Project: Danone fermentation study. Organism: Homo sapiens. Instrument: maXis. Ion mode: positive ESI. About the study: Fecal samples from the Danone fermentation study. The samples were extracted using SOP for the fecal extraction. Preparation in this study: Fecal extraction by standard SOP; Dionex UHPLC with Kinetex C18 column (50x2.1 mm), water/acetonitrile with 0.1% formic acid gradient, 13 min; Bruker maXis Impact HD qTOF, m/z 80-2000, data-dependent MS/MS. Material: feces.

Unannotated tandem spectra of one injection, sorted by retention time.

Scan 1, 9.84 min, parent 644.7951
{"Mz": [81.031, 117.091, 186.122, 215.144, 233.174, 267.177, 286.859, 325.218, 389.250, 438.291, 447.297, 505.334, 563.381, 621.417], "I": [0.642, 0.760, 0.497, 0.469, 0.583, 0.754, 0.460, 0.640, 0.877, 0.619, 1.000, 0.693, 0.612, 0.565]}

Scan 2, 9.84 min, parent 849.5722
{"Mz": [81.033, 87.044, 99.081, 115.074, 157.123, 679.518, 807.993, 827.072, 845.592, 846.578, 847.093, 847.586, 847.661, 849.575], "I": [0.100, 0.169, 0.072, 0.076, 0.136, 0.114, 0.209, 0.092, 0.162, 0.103, 0.365, 0.384, 0.115, 1.000]}

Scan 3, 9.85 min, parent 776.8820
{"Mz": [81.029, 87.044, 99.083, 117.090, 175.134, 233.178, 305.874, 389.250, 409.262, 447.291, 496.332, 554.373, 563.392, 679.455], "I": [0.428, 0.932, 0.456, 1.000, 0.718, 0.397, 0.555, 0.437, 0.476, 0.472, 0.377, 0.401, 0.428, 0.547]}

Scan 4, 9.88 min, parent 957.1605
{"Mz": [87.043, 117.091, 389.250, 447.291, 505.333, 621.417, 679.463, 737.501, 738.499, 795.544, 853.588, 936.644, 937.144, 957.167], "I": [0.508, 0.250, 0.259, 0.447, 0.449, 0.256, 0.454, 0.296, 0.257, 0.275, 0.298, 0.272, 0.273, 1.000]}

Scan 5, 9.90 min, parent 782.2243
{"Mz": [87.044, 101.095, 117.089, 447.291, 525.354, 554.374, 583.390, 679.466, 737.500, 738.507, 779.507, 779.586, 780.518, 782.225], "I": [0.380, 0.468, 0.513, 0.405, 0.316, 0.291, 0.313, 0.361, 0.338, 0.291, 0.503, 0.358, 0.386, 1.000]}

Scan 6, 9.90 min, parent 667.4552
{"Mz": [81.030, 87.045, 99.080, 117.093, 175.135, 215.146, 233.173, 255.160, 267.172, 648.446, 664.470, 665.467, 665.534, 667.457], "I": [0.052, 0.042, 0.050, 0.067, 0.097, 0.045, 0.046, 0.062, 0.048, 0.043, 0.041, 0.075, 0.046, 1.000]}

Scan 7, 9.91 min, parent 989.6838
{"Mz": [101.095, 117.092, 337.114, 505.333, 621.426, 735.483, 737.501, 961.157, 986.195, 986.689, 986.732, 987.204, 987.709, 989.686], "I": [0.041, 0.091, 0.036, 0.054, 0.052, 0.037, 0.037, 0.060, 0.054, 0.050, 0.045, 0.170, 0.152, 1.000]}

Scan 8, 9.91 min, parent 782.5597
{"Mz": [87.043, 117.088, 157.102, 255.232, 438.280, 447.292, 505.334, 525.360, 525.866, 583.390, 583.893, 679.459, 779.561, 782.550], "I": [0.714, 0.331, 0.396, 0.508, 0.318, 0.328, 0.737, 0.322, 0.383, 0.341, 0.531, 0.344, 0.379, 1.000]}

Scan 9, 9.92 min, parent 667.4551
{"Mz": [99.079, 117.089, 157.121, 175.133, 186.125, 215.144, 247.831, 267.174, 305.874, 325.203, 648.443, 665.463, 665.801, 667.457], "I": [0.046, 0.060, 0.038, 0.069, 0.065, 0.043, 0.053, 0.047, 0.032, 0.036, 0.041, 0.038, 0.047, 1.000]}

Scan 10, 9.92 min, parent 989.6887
{"Mz": [117.091, 503.318, 563.380, 621.430, 679.460, 911.628, 961.161, 985.702, 986.197, 986.710, 987.106, 987.206, 987.709, 989.686], "I": [0.054, 0.023, 0.032, 0.036, 0.036, 0.027, 0.049, 0.021, 0.051, 0.065, 0.022, 0.099, 0.127, 1.000]}

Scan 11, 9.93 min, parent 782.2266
{"Mz": [87.043, 99.080, 255.229, 313.197, 371.245, 409.268, 467.304, 496.329, 621.420, 737.511, 779.515, 779.582, 780.568, 782.221], "I": [0.305, 0.370, 0.427, 0.298, 0.263, 0.266, 0.372, 0.367, 0.277, 0.314, 0.370, 0.286, 0.360, 1.000]}

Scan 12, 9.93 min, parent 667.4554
{"Mz": [81.033, 87.044, 117.093, 186.123, 233.171, 267.176, 273.186, 286.860, 305.872, 447.292, 563.378, 665.475, 665.801, 667.457], "I": [0.032, 0.031, 0.051, 0.039, 0.043, 0.031, 0.032, 0.041, 0.046, 0.040, 0.033, 0.034, 0.058, 1.000]}

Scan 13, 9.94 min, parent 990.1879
{"Mz": [117.090, 621.412, 679.469, 737.509, 795.546, 853.576, 961.175, 986.199, 986.713, 987.210, 987.709, 988.210, 988.678, 990.190], "I": [0.023, 0.030, 0.027, 0.028, 0.026, 0.041, 0.021, 0.039, 0.061, 0.121, 0.154, 0.099, 0.310, 1.000]}

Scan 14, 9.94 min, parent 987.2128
{"Mz": [117.090, 175.135, 447.290, 505.342, 563.368, 621.409, 679.456, 737.502, 738.508, 795.548, 853.581, 984.732, 985.697, 987.207], "I": [0.329, 0.181, 0.184, 0.224, 0.206, 0.184, 0.415, 0.234, 0.206, 0.307, 0.249, 0.181, 0.241, 1.000]}

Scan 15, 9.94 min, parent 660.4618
{"Mz": [117.088, 175.133, 185.115, 247.831, 286.860, 409.263, 447.289, 657.443, 657.510, 657.538, 657.774, 658.111, 658.443, 658.780], "I": [0.275, 0.186, 0.177, 0.171, 0.174, 0.160, 0.186, 1.000, 0.171, 0.174, 0.891, 0.794, 0.299, 0.165]}

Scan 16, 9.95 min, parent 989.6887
{"Mz": [117.091, 233.175, 505.331, 563.385, 621.419, 679.464, 738.502, 795.537, 853.561, 986.209, 986.704, 987.210, 987.719, 989.690], "I": [0.028, 0.018, 0.023, 0.019, 0.036, 0.038, 0.029, 0.018, 0.020, 0.029, 0.043, 0.138, 0.119, 1.000]}

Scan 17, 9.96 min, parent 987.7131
{"Mz": [115.074, 117.092, 331.207, 389.253, 505.341, 563.383, 621.415, 622.418, 679.454, 737.508, 795.548, 911.638, 986.195, 987.718], "I": [0.164, 0.273, 0.144, 0.178, 0.172, 0.197, 0.161, 0.141, 0.234, 0.238, 0.248, 0.148, 0.461, 1.000]}

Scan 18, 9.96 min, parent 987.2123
{"Mz": [99.081, 117.090, 337.107, 505.338, 621.424, 679.466, 680.469, 737.505, 795.541, 796.549, 853.589, 911.635, 985.225, 987.211], "I": [0.058, 0.095, 0.058, 0.057, 0.108, 0.098, 0.061, 0.127, 0.085, 0.084, 0.065, 0.068, 0.076, 1.000]}

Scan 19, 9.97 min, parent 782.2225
{"Mz": [99.081, 117.089, 175.129, 186.126, 255.230, 363.912, 447.288, 525.342, 621.429, 679.459, 737.499, 779.510, 780.580, 782.222], "I": [0.231, 0.233, 0.214, 0.198, 0.236, 0.214, 0.242, 0.247, 0.211, 0.270, 0.327, 0.200, 0.214, 1.000]}

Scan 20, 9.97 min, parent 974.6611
{"Mz": [117.088, 175.129, 244.170, 302.203, 447.283, 680.461, 737.516, 765.504, 853.587, 911.633, 951.670, 972.172, 972.692, 974.664], "I": [0.123, 0.134, 0.075, 0.083, 0.065, 0.061, 0.109, 0.065, 0.086, 0.063, 0.082, 0.144, 0.175, 1.000]}

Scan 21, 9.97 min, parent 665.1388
{"Mz": [87.043, 117.090, 215.147, 233.176, 267.180, 305.868, 325.219, 389.254, 438.296, 447.297, 505.330, 525.352, 621.421, 663.464], "I": [0.484, 1.000, 0.427, 0.731, 0.489, 0.610, 0.581, 0.470, 0.557, 0.581, 0.659, 0.505, 0.605, 0.546]}

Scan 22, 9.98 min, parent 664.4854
{"Mz": [81.032, 99.081, 117.091, 175.131, 186.125, 233.175, 247.829, 267.176, 305.870, 389.249, 447.296, 505.334, 563.377, 621.425], "I": [0.443, 0.462, 1.000, 0.538, 0.438, 0.415, 0.803, 0.584, 0.368, 0.419, 0.675, 0.443, 0.471, 0.419]}

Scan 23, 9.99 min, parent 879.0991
{"Mz": [99.085, 175.137, 580.404, 853.597, 855.599, 856.588, 874.591, 875.107, 875.616, 875.684, 876.113, 876.635, 877.114, 879.098], "I": [0.073, 0.097, 0.080, 0.085, 0.158, 0.103, 0.089, 0.100, 0.102, 0.165, 0.348, 0.151, 0.121, 1.000]}

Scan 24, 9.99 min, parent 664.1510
{"Mz": [81.031, 99.082, 117.090, 186.124, 247.829, 248.165, 267.176, 305.871, 325.225, 380.248, 438.289, 447.292, 563.377, 621.416], "I": [0.736, 0.547, 1.000, 0.646, 0.751, 0.561, 0.765, 0.712, 0.536, 0.615, 0.960, 0.749, 0.694, 0.462]}

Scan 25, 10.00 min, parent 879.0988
{"Mz": [215.166, 264.181, 409.268, 599.415, 855.589, 856.098, 856.591, 874.611, 875.623, 875.714, 876.124, 876.615, 877.115, 879.104], "I": [0.057, 0.052, 0.059, 0.059, 0.151, 0.059, 0.088, 0.058, 0.099, 0.060, 0.202, 0.221, 0.079, 1.000]}

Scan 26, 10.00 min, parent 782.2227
{"Mz": [99.080, 286.861, 325.221, 383.263, 438.284, 447.283, 467.318, 505.334, 737.503, 776.563, 778.541, 779.528, 780.516, 782.222], "I": [0.276, 0.276, 0.435, 0.269, 0.342, 0.372, 0.423, 0.413, 0.340, 0.301, 0.389, 0.460, 0.381, 1.000]}

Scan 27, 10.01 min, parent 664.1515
{"Mz": [117.091, 244.167, 247.831, 267.178, 286.859, 371.240, 389.253, 409.266, 438.288, 447.291, 467.310, 505.334, 563.376, 621.427], "I": [1.000, 0.619, 0.760, 0.925, 0.630, 0.642, 0.908, 0.531, 0.794, 0.945, 0.542, 0.593, 0.888, 0.535]}

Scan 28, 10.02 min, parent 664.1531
{"Mz": [117.091, 175.132, 186.123, 244.166, 247.830, 267.177, 305.874, 325.218, 389.253, 438.289, 447.296, 505.339, 563.380, 621.418], "I": [0.685, 0.463, 0.427, 0.487, 0.596, 0.717, 0.637, 0.509, 0.950, 0.455, 1.000, 0.514, 0.593, 0.571]}

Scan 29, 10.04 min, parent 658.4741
{"Mz": [81.031, 115.076, 117.091, 248.166, 267.173, 273.187, 380.251, 389.251, 438.288, 447.294, 467.312, 467.809, 496.340, 525.353], "I": [0.541, 0.610, 1.000, 0.656, 0.671, 0.615, 0.579, 0.683, 0.640, 0.570, 0.539, 0.534, 0.623, 0.550]}

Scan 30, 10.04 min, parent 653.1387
{"Mz": [81.030, 99.080, 108.085, 115.074, 117.092, 137.106, 175.133, 186.125, 233.176, 337.104, 338.108, 447.298, 651.461], "I": [0.053, 0.052, 0.069, 0.050, 0.126, 0.066, 0.076, 0.050, 0.045, 1.000, 0.225, 0.048, 0.055]}

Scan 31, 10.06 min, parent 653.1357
{"Mz": [81.031, 108.085, 117.093, 166.127, 215.147, 233.175, 337.104, 338.106], "I": [0.043, 0.048, 0.046, 0.043, 0.061, 0.043, 1.000, 0.268]}

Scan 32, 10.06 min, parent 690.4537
{"Mz": [117.090, 467.348, 667.460, 667.785, 668.124, 668.464, 668.861, 669.143, 686.785, 687.122, 687.462, 687.499, 687.811, 690.451], "I": [0.197, 0.130, 0.823, 1.000, 0.939, 0.299, 0.139, 0.141, 0.290, 0.253, 0.190, 0.210, 0.121, 0.275]}

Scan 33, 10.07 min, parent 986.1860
{"Mz": [87.044, 117.091, 447.294, 505.337, 563.380, 621.417, 679.454, 737.501, 795.547, 796.541, 853.588, 911.625, 966.167, 986.186], "I": [0.454, 0.256, 0.277, 0.267, 0.319, 0.286, 0.350, 0.367, 0.322, 0.247, 0.256, 0.317, 0.263, 1.000]}

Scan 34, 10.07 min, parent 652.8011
{"Mz": [117.091, 137.108, 166.129, 186.125, 215.151, 337.105, 338.107], "I": [0.043, 0.060, 0.042, 0.056, 0.054, 1.000, 0.249]}

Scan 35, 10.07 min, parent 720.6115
{"Mz": [101.071, 282.292, 337.103, 409.936, 445.279, 447.281, 609.390, 667.455, 667.791, 668.129, 668.456, 717.535, 718.517, 720.612], "I": [0.184, 0.070, 0.110, 0.070, 0.079, 0.075, 0.159, 0.495, 0.537, 0.390, 0.161, 0.073, 0.117, 1.000]}

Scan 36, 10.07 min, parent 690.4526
{"Mz": [643.441, 666.784, 667.090, 667.458, 667.789, 668.127, 668.466, 668.790, 686.800, 687.130, 687.478, 687.804, 688.525, 690.456], "I": [0.126, 0.120, 0.173, 0.934, 1.000, 0.557, 0.240, 0.156, 0.544, 0.441, 0.323, 0.122, 0.150, 0.405]}

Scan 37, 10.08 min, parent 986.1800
{"Mz": [87.044, 99.080, 389.248, 447.293, 563.380, 621.419, 679.465, 737.502, 795.549, 853.583, 911.613, 965.660, 966.161, 986.190], "I": [0.652, 0.387, 0.411, 0.362, 0.435, 0.613, 0.474, 0.439, 0.568, 0.646, 0.376, 0.495, 0.448, 1.000]}

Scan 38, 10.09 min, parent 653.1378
{"Mz": [87.047, 108.085, 117.090, 137.106, 157.120, 175.134, 233.176, 337.104, 338.107, 339.102, 447.302], "I": [0.040, 0.046, 0.062, 0.042, 0.062, 0.101, 0.047, 1.000, 0.190, 0.056, 0.065]}

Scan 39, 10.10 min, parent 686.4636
{"Mz": [99.081, 117.093, 175.130, 429.282, 616.522, 667.461, 667.783, 668.125, 668.459, 683.166, 683.508, 683.541, 684.536, 686.455], "I": [0.184, 0.089, 0.099, 0.087, 0.089, 0.358, 0.571, 0.273, 0.137, 0.118, 0.172, 0.135, 0.164, 1.000]}

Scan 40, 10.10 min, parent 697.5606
{"Mz": [87.044, 229.135, 255.223, 293.207, 380.252, 667.443, 667.789, 680.632, 694.577, 695.228, 695.463, 695.520, 695.991, 697.560], "I": [0.067, 0.043, 0.046, 0.044, 0.043, 0.040, 0.079, 0.056, 0.063, 0.056, 0.102, 0.122, 0.116, 1.000]}

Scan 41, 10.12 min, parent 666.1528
{"Mz": [81.030, 99.080, 117.091, 247.830, 273.185, 286.860, 305.874, 325.214, 389.251, 438.290, 447.293, 505.336, 563.370, 621.420], "I": [0.406, 0.646, 0.843, 0.440, 0.614, 0.550, 0.524, 0.417, 0.450, 0.456, 1.000, 0.698, 0.687, 0.768]}

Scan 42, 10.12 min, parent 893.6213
{"Mz": [101.070, 101.088, 113.008, 157.120, 175.139, 233.184, 337.096, 723.536, 841.584, 841.929, 890.649, 891.144, 891.639, 893.621], "I": [0.065, 0.065, 0.062, 0.076, 0.143, 0.060, 0.062, 0.060, 0.095, 0.089, 0.080, 0.141, 0.134, 1.000]}

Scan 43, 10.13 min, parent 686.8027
{"Mz": [81.030, 99.080, 186.126, 244.166, 563.371, 667.453, 667.793, 683.443, 683.531, 684.473, 684.756, 684.815, 685.303, 686.803], "I": [0.061, 0.074, 0.083, 0.055, 0.054, 0.160, 0.165, 0.070, 0.105, 0.128, 0.057, 0.098, 0.064, 1.000]}

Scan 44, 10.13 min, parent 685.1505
{"Mz": [87.045, 99.078, 117.091, 215.152, 273.192, 366.144, 403.235, 505.338, 563.370, 667.793, 679.480, 681.554, 683.432, 685.145], "I": [0.664, 0.487, 0.566, 0.778, 0.602, 0.513, 0.531, 0.549, 0.549, 0.894, 0.478, 0.797, 1.000, 0.690]}

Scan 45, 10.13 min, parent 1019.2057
{"Mz": [87.042, 117.092, 782.811, 989.177, 989.715, 990.195, 990.673, 1015.208, 1016.223, 1016.712, 1016.783, 1017.193, 1017.237, 1019.207], "I": [0.082, 0.098, 0.082, 0.087, 0.289, 0.223, 0.079, 0.171, 0.280, 0.105, 0.082, 0.089, 0.131, 1.000]}

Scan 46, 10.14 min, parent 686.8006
{"Mz": [117.090, 186.122, 233.174, 409.269, 621.421, 667.451, 668.137, 679.476, 679.828, 683.497, 684.488, 684.811, 685.147, 686.803], "I": [0.047, 0.083, 0.050, 0.048, 0.060, 0.067, 0.067, 0.046, 0.041, 0.033, 0.079, 0.073, 0.113, 1.000]}

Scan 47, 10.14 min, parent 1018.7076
{"Mz": [115.076, 387.230, 736.489, 969.666, 989.158, 989.683, 990.187, 990.697, 1015.015, 1015.215, 1015.709, 1016.216, 1016.715, 1018.703], "I": [0.049, 0.047, 0.049, 0.046, 0.046, 0.134, 0.053, 0.061, 0.076, 0.056, 0.133, 0.116, 0.084, 1.000]}

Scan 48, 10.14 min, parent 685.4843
{"Mz": [117.091, 186.127, 212.163, 227.812, 247.834, 305.871, 409.762, 503.314, 554.378, 621.423, 667.462, 679.468, 682.562, 683.442], "I": [1.000, 0.733, 0.430, 0.461, 0.558, 0.400, 0.364, 0.388, 0.370, 0.388, 0.515, 0.818, 0.649, 0.903]}

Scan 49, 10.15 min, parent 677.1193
{"Mz": [337.104, 338.104, 365.135, 366.139, 631.404, 675.494, 677.119], "I": [0.544, 0.083, 1.000, 0.144, 0.045, 0.050, 0.310]}

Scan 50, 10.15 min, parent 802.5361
{"Mz": [81.032, 87.046, 117.094, 356.736, 389.248, 719.502, 783.530, 799.533, 799.630, 800.553, 800.620, 800.870, 801.025, 802.538], "I": [0.077, 0.170, 0.068, 0.059, 0.068, 0.058, 0.070, 0.090, 0.153, 0.340, 0.117, 0.212, 0.065, 1.000]}

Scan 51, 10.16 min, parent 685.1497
{"Mz": [87.043, 117.091, 157.123, 186.125, 215.145, 233.173, 244.169, 267.181, 273.186, 325.216, 679.470, 683.441, 683.534, 685.146], "I": [0.466, 0.882, 0.674, 0.526, 0.564, 0.564, 0.492, 0.407, 0.424, 0.763, 0.517, 1.000, 0.492, 0.784]}

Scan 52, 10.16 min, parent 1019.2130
{"Mz": [115.076, 430.281, 563.367, 679.475, 989.700, 990.701, 991.204, 1015.213, 1015.719, 1016.223, 1016.732, 1017.223, 1017.701, 1019.208], "I": [0.040, 0.040, 0.045, 0.041, 0.095, 0.065, 0.062, 0.048, 0.138, 0.154, 0.161, 0.120, 0.644, 1.000]}

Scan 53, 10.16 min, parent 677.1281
{"Mz": [81.030, 99.081, 117.090, 273.184, 337.107, 365.136, 366.137, 503.319, 631.400, 675.512, 677.124], "I": [0.043, 0.062, 0.062, 0.051, 0.530, 1.000, 0.097, 0.041, 0.045, 0.071, 0.297]}

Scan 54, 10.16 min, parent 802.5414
{"Mz": [81.031, 87.047, 200.120, 597.894, 637.012, 783.868, 798.613, 798.897, 799.232, 799.623, 800.493, 800.553, 800.893, 802.539], "I": [0.082, 0.102, 0.078, 0.056, 0.055, 0.056, 0.078, 0.142, 0.122, 0.203, 0.086, 0.151, 0.263, 1.000]}

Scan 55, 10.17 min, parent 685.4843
{"Mz": [87.046, 117.092, 175.132, 186.125, 233.174, 247.830, 267.178, 273.191, 305.870, 331.212, 380.245, 403.244, 447.303, 679.464], "I": [0.458, 1.000, 0.508, 0.727, 0.354, 0.565, 0.519, 0.400, 0.450, 0.435, 0.354, 0.427, 0.415, 0.504]}

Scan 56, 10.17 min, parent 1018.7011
{"Mz": [99.081, 117.088, 445.266, 621.417, 679.458, 680.468, 853.602, 990.193, 1014.764, 1015.213, 1015.716, 1016.238, 1016.732, 1018.710], "I": [0.024, 0.033, 0.022, 0.039, 0.026, 0.024, 0.030, 0.039, 0.031, 0.049, 0.091, 0.107, 0.062, 1.000]}

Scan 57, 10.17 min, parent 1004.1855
{"Mz": [87.043, 99.081, 157.125, 233.171, 337.100, 338.106, 738.506, 980.670, 981.179, 1001.639, 1001.713, 1002.218, 1002.683, 1004.189], "I": [0.107, 0.098, 0.082, 0.099, 0.159, 0.079, 0.081, 0.160, 0.102, 0.075, 0.119, 0.075, 0.168, 1.000]}

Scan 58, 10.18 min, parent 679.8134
{"Mz": [117.092, 186.121, 337.106, 338.108, 365.136, 366.138, 445.280, 663.456, 676.442, 676.789, 677.123, 677.406, 677.456, 677.789], "I": [0.079, 0.068, 0.644, 0.092, 1.000, 0.269, 0.071, 0.063, 0.062, 0.326, 0.365, 0.221, 0.316, 0.074]}

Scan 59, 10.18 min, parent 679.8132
{"Mz": [117.092, 247.831, 337.105, 338.107, 365.134, 366.138, 380.243, 676.456, 676.781, 677.124, 677.408, 677.455, 677.790, 678.128], "I": [0.076, 0.049, 0.448, 0.115, 1.000, 0.197, 0.046, 0.044, 0.217, 0.311, 0.224, 0.289, 0.062, 0.048]}

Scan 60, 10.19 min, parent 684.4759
{"Mz": [99.080, 115.076, 117.091, 175.133, 186.124, 247.828, 305.873, 325.223, 337.106, 366.135, 380.246, 447.286, 563.375, 680.478], "I": [0.710, 0.803, 0.847, 0.902, 0.760, 0.732, 0.639, 0.699, 0.623, 1.000, 0.732, 0.623, 0.743, 0.645]}

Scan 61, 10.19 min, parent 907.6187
{"Mz": [198.122, 203.130, 206.139, 601.520, 863.566, 874.124, 882.061, 885.141, 903.130, 903.633, 904.594, 905.160, 905.633, 907.618], "I": [0.069, 0.071, 0.087, 0.071, 0.071, 0.095, 0.082, 0.069, 0.225, 0.266, 0.141, 0.131, 0.348, 1.000]}

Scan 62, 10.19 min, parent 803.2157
{"Mz": [87.045, 186.124, 200.119, 203.126, 783.886, 799.616, 800.549, 800.644, 800.883, 801.119, 801.223, 801.574, 801.684, 803.217], "I": [0.127, 0.080, 0.117, 0.105, 0.125, 0.136, 0.304, 0.110, 0.493, 0.085, 0.474, 0.309, 0.103, 1.000]}

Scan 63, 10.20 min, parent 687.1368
{"Mz": [81.032, 117.089, 175.132, 186.124, 233.172, 247.832, 286.860, 305.874, 505.332, 679.463, 684.465, 685.152, 685.436, 687.137], "I": [0.025, 0.048, 0.029, 0.025, 0.028, 0.039, 0.028, 0.035, 0.032, 0.026, 0.033, 0.039, 0.122, 1.000]}

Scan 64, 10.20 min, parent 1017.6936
{"Mz": [81.031, 87.044, 117.090, 175.133, 563.376, 679.449, 795.549, 853.573, 995.173, 995.686, 996.189, 1015.222, 1015.711, 1017.692], "I": [0.043, 0.127, 0.143, 0.064, 0.070, 0.052, 0.056, 0.058, 0.086, 0.047, 0.043, 0.189, 0.185, 1.000]}

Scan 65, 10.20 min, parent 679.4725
{"Mz": [87.043, 337.103, 338.108, 365.136, 366.139, 409.273, 438.288, 447.293, 676.781, 677.124, 677.414, 677.453, 677.788, 679.466], "I": [0.059, 0.540, 0.064, 1.000, 0.247, 0.048, 0.048, 0.055, 0.175, 0.336, 0.286, 0.235, 0.092, 0.098]}

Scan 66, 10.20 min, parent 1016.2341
{"Mz": [87.047, 117.091, 175.132, 203.128, 389.252, 563.369, 621.412, 679.458, 737.492, 795.551, 851.587, 994.685, 996.687, 1016.227], "I": [0.555, 0.260, 0.180, 0.154, 0.201, 0.194, 0.182, 0.219, 0.214, 0.201, 0.147, 0.191, 0.138, 1.000]}

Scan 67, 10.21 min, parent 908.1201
{"Mz": [263.214, 603.413, 737.482, 739.555, 863.578, 873.586, 884.601, 885.119, 903.622, 904.590, 905.134, 905.638, 906.130, 908.120], "I": [0.059, 0.067, 0.077, 0.061, 0.091, 0.060, 0.100, 0.222, 0.101, 0.080, 0.189, 0.173, 0.115, 1.000]}

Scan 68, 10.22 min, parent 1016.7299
{"Mz": [87.043, 505.332, 621.421, 679.467, 737.503, 738.507, 854.578, 969.680, 994.675, 995.188, 995.676, 1013.747, 1015.203, 1016.731], "I": [0.410, 0.150, 0.266, 0.164, 0.242, 0.131, 0.159, 0.167, 0.162, 0.247, 0.162, 0.220, 0.603, 1.000]}

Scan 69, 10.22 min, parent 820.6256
{"Mz": [117.891, 302.208, 495.339, 654.509, 763.506, 802.195, 802.888, 816.544, 816.653, 817.572, 817.705, 818.458, 818.565, 820.625], "I": [0.051, 0.057, 0.061, 0.058, 0.061, 0.061, 0.123, 0.102, 0.099, 0.100, 0.062, 0.051, 0.171, 1.000]}

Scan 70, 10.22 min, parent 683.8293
{"Mz": [87.043, 117.091, 175.131, 305.873, 306.207, 313.206, 325.222, 337.109, 366.138, 389.252, 438.292, 447.291, 496.330, 679.458], "I": [0.829, 1.000, 0.750, 0.632, 0.553, 0.715, 0.578, 0.669, 0.940, 0.678, 0.681, 0.886, 0.598, 0.923]}

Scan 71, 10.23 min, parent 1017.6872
{"Mz": [87.043, 117.091, 563.384, 621.412, 679.464, 737.490, 795.536, 911.617, 994.688, 995.189, 1014.268, 1015.206, 1015.707, 1017.688], "I": [0.101, 0.049, 0.042, 0.040, 0.073, 0.040, 0.047, 0.080, 0.071, 0.054, 0.053, 0.143, 0.168, 1.000]}

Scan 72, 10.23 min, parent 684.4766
{"Mz": [87.044, 117.091, 175.133, 186.124, 215.147, 244.167, 305.870, 363.917, 389.249, 409.262, 438.287, 505.330, 621.416, 679.465], "I": [0.648, 0.828, 0.875, 0.866, 0.605, 0.585, 0.814, 0.635, 0.567, 0.601, 0.673, 0.571, 0.728, 1.000]}

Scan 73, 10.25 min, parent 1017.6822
{"Mz": [87.044, 447.287, 563.381, 621.416, 737.500, 795.550, 853.587, 969.658, 995.194, 995.686, 1013.725, 1015.207, 1015.705, 1017.687], "I": [0.117, 0.057, 0.066, 0.098, 0.108, 0.095, 0.063, 0.044, 0.059, 0.050, 0.045, 0.173, 0.279, 1.000]}

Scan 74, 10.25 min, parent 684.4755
{"Mz": [81.031, 87.043, 117.091, 175.131, 215.146, 267.175, 380.244, 389.248, 438.285, 447.294, 505.335, 563.374, 621.413, 679.469], "I": [0.456, 0.558, 0.603, 0.548, 0.420, 0.502, 0.419, 0.578, 0.451, 1.000, 0.564, 0.464, 0.462, 0.828]}

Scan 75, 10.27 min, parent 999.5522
{"Mz": [337.104, 338.108, 685.434, 686.445], "I": [1.000, 0.183, 0.191, 0.091]}

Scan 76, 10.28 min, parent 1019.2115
{"Mz": [87.044, 447.292, 679.461, 737.503, 795.548, 853.593, 994.676, 1015.216, 1015.715, 1016.222, 1016.729, 1017.233, 1017.685, 1019.210], "I": [0.021, 0.014, 0.028, 0.027, 0.029, 0.018, 0.016, 0.036, 0.055, 0.121, 0.113, 0.085, 0.255, 1.000]}

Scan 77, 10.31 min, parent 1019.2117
{"Mz": [87.043, 621.419, 679.465, 737.499, 795.541, 853.590, 911.615, 1015.208, 1015.708, 1016.228, 1016.734, 1017.239, 1017.689, 1019.212], "I": [0.013, 0.022, 0.020, 0.015, 0.021, 0.022, 0.015, 0.028, 0.029, 0.081, 0.122, 0.084, 0.186, 1.000]}

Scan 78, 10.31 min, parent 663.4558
{"Mz": [117.092, 251.046, 327.076, 365.131, 383.141, 439.203, 440.205, 495.265, 496.272, 551.331, 552.328, 607.385, 608.397, 663.458], "I": [0.063, 0.079, 0.190, 0.071, 0.288, 0.263, 0.072, 0.556, 0.207, 0.354, 0.088, 0.184, 0.149, 1.000]}

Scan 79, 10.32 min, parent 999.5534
{"Mz": [337.105, 338.108, 685.438, 686.442], "I": [1.000, 0.198, 0.205, 0.078]}

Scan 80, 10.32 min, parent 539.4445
{"Mz": [227.141, 256.220, 282.280, 283.282, 284.328, 303.300, 337.096, 404.061, 521.779, 536.626, 537.345, 537.471, 537.534, 539.444], "I": [0.242, 0.062, 0.260, 0.093, 0.104, 0.064, 0.081, 0.079, 0.062, 0.075, 0.064, 0.079, 0.234, 1.000]}

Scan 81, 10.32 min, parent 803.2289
{"Mz": [117.092, 344.895, 380.242, 561.366, 687.131, 759.522, 781.623, 799.616, 800.559, 800.892, 801.033, 801.226, 801.563, 803.222], "I": [0.058, 0.048, 0.055, 0.042, 0.043, 0.051, 0.043, 0.071, 0.114, 0.141, 0.042, 0.253, 0.286, 1.000]}

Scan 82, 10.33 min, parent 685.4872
{"Mz": [99.080, 117.091, 186.124, 233.176, 244.167, 247.830, 267.178, 325.221, 409.267, 438.290, 467.310, 505.334, 621.418, 679.463], "I": [0.716, 0.845, 0.549, 0.658, 0.572, 0.751, 0.560, 0.638, 0.622, 0.583, 0.545, 0.614, 0.713, 1.000]}

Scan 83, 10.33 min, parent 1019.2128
{"Mz": [87.045, 447.287, 563.373, 621.416, 679.459, 737.500, 795.548, 1015.209, 1015.706, 1016.228, 1016.731, 1017.241, 1017.684, 1019.212], "I": [0.016, 0.016, 0.019, 0.020, 0.025, 0.015, 0.018, 0.020, 0.016, 0.082, 0.097, 0.047, 0.128, 1.000]}

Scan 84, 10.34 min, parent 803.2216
{"Mz": [87.045, 99.080, 306.207, 315.201, 331.227, 737.498, 759.514, 799.632, 800.558, 800.637, 800.905, 801.230, 801.576, 803.220], "I": [0.065, 0.052, 0.079, 0.072, 0.053, 0.062, 0.056, 0.065, 0.162, 0.070, 0.111, 0.250, 0.141, 1.000]}

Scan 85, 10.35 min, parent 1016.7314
{"Mz": [87.044, 505.332, 563.375, 621.419, 679.456, 737.499, 795.542, 796.546, 853.580, 911.628, 969.667, 1013.741, 1015.212, 1016.736], "I": [0.194, 0.117, 0.191, 0.215, 0.283, 0.340, 0.186, 0.117, 0.218, 0.203, 0.171, 0.131, 0.234, 1.000]}

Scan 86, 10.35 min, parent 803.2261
{"Mz": [115.073, 137.111, 273.196, 525.341, 554.365, 612.421, 795.552, 799.625, 800.539, 800.875, 800.909, 801.214, 801.578, 803.221], "I": [0.046, 0.044, 0.079, 0.048, 0.046, 0.046, 0.050, 0.057, 0.056, 0.052, 0.069, 0.081, 0.169, 1.000]}

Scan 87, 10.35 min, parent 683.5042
{"Mz": [117.091, 247.830, 267.178, 305.872, 380.250, 389.251, 438.290, 447.294, 467.310, 496.331, 505.332, 563.379, 663.456, 679.467], "I": [0.680, 0.594, 0.718, 0.646, 0.650, 0.577, 0.779, 0.881, 0.715, 0.624, 0.816, 0.605, 0.671, 1.000]}

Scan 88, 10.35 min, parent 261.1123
{"Mz": [90.978, 135.077, 176.102, 208.870, 216.098, 243.879, 259.117, 259.212, 261.110], "I": [0.062, 0.042, 0.057, 0.052, 0.052, 0.050, 0.099, 0.050, 1.000]}

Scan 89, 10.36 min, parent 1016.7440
{"Mz": [87.044, 447.292, 505.335, 563.375, 621.425, 679.465, 737.503, 795.551, 853.590, 911.635, 1013.743, 1014.263, 1015.203, 1016.736], "I": [0.091, 0.096, 0.095, 0.073, 0.079, 0.089, 0.111, 0.076, 0.096, 0.083, 0.082, 0.100, 0.120, 1.000]}

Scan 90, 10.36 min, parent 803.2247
{"Mz": [87.044, 117.093, 389.250, 686.802, 737.497, 759.521, 796.554, 799.632, 800.554, 800.621, 800.888, 801.234, 801.574, 803.222], "I": [0.052, 0.050, 0.040, 0.040, 0.040, 0.051, 0.056, 0.054, 0.095, 0.040, 0.053, 0.115, 0.239, 1.000]}

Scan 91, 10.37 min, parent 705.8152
{"Mz": [101.072, 117.093, 365.136, 366.140, 686.803, 687.139, 687.473, 687.800, 703.024, 703.513, 703.599, 703.823, 704.166, 705.817], "I": [0.070, 0.050, 1.000, 0.194, 0.181, 0.245, 0.250, 0.103, 0.053, 0.073, 0.046, 0.109, 0.065, 0.595]}
